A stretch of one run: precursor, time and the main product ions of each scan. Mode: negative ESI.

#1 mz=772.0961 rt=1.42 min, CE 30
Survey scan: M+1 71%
402.0064	100
710.0948	55
548.0659	51
772.0885	29
444.5134	17

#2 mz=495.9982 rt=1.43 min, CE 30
275.9731	100

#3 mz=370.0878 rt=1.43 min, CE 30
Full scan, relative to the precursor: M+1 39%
208.0554	100

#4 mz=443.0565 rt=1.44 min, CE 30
179.0348	100
191.0550	100
201.0190	99
375.0682	95

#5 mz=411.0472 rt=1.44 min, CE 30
375.0696	100
201.0183	93

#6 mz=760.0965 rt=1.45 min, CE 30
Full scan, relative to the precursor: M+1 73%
407.0099	100

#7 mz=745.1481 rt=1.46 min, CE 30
391.0452	100
375.0702	85
353.0820	37

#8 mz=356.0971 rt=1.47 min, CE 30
135.0457	100

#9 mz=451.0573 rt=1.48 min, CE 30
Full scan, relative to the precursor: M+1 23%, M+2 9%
191.0571	100
179.0350	51

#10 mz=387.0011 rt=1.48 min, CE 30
118.9412	100

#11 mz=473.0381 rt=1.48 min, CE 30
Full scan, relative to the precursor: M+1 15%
191.0558	100
135.0458	60
375.0703	59
179.0339	55

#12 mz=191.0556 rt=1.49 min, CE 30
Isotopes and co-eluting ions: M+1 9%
135.9235	100

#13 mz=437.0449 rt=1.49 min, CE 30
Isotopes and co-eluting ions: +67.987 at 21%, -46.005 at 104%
391.0415	100
216.9901	54
234.9946	37
275.0093	32

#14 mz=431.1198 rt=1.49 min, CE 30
137.0259	100

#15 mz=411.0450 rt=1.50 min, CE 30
201.0178	100
375.0714	97
134.0361	33
179.0326	23

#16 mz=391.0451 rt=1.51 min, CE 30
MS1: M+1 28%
216.9888	100

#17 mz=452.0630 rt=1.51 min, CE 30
192.0565	100

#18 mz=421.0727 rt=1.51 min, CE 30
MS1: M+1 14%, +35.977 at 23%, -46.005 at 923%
201.0171	100
375.0709	99
179.0335	68
135.0447	18
157.0266	14
191.0568	10
375.4027	3

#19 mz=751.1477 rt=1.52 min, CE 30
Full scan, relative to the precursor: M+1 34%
375.0701	100
598.5710	7

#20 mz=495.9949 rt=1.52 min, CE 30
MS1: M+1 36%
217.9684	100

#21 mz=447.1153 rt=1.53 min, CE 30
447.1188	100
152.0102	94

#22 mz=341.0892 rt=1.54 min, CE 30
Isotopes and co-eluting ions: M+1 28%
161.0237	100

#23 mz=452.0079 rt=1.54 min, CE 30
180.0379	100
105.3701	77
192.0630	77
390.8795	52

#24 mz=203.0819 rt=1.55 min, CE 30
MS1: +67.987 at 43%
116.0504	100

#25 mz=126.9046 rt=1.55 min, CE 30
126.9050	100

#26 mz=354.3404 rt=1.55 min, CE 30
191.0559	100
135.0446	91
136.0480	90
192.0590	80
180.0382	40
179.0353	23
173.0444	12
134.0381	7
161.0243	6

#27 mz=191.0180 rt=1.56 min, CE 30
134.8054	100
121.7366	86

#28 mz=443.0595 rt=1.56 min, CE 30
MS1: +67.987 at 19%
191.0552	100
201.0166	70
375.0677	67
179.0349	52

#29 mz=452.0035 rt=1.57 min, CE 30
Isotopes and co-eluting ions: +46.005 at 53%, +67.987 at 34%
247.9764	100
171.6043	46

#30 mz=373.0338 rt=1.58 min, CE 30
149.0607	100
348.8204	17

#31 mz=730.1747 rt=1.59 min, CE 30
375.0714	100
376.0737	60

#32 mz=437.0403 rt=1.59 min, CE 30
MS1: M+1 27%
275.0217	100
234.9902	72

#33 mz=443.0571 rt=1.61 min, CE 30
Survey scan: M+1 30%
375.0732	100
201.0165	65
105.2593	18

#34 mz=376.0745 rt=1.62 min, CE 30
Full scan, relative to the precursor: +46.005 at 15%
179.0341	100
135.0433	92

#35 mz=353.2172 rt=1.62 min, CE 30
191.0560	100
135.0445	81
179.0347	30
134.0366	10
127.0392	5
173.0453	3

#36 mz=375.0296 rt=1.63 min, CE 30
201.0166	100
135.0441	44
179.0348	37
134.0381	35
157.0258	24
161.0234	12
111.0447	6

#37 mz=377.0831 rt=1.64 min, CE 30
161.0265	100

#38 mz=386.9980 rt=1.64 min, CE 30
118.9419	100

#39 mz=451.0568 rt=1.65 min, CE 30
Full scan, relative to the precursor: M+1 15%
179.0325	100

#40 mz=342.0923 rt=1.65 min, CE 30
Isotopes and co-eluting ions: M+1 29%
161.0244	100

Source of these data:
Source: Ipomoea batatas
Mass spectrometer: Shimadzu LCMS-9030
Preparation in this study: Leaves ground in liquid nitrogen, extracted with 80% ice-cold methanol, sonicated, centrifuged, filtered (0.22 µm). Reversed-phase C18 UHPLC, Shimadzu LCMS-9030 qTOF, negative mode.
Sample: extract: 80% methanol; material: leaves; strain: Atacama; method: reversed-phase C18, negative mode, Shimadzu LCMS-9030 qTOF; chromatography: Reversed phase; Shim pack Velox C18 (100 x 2.1 mm, 2.7 um)
Title: Metabolomic profiles of sweet potato (Ipomoea batatas) cultivars: Insights into biochemical differences
Accession: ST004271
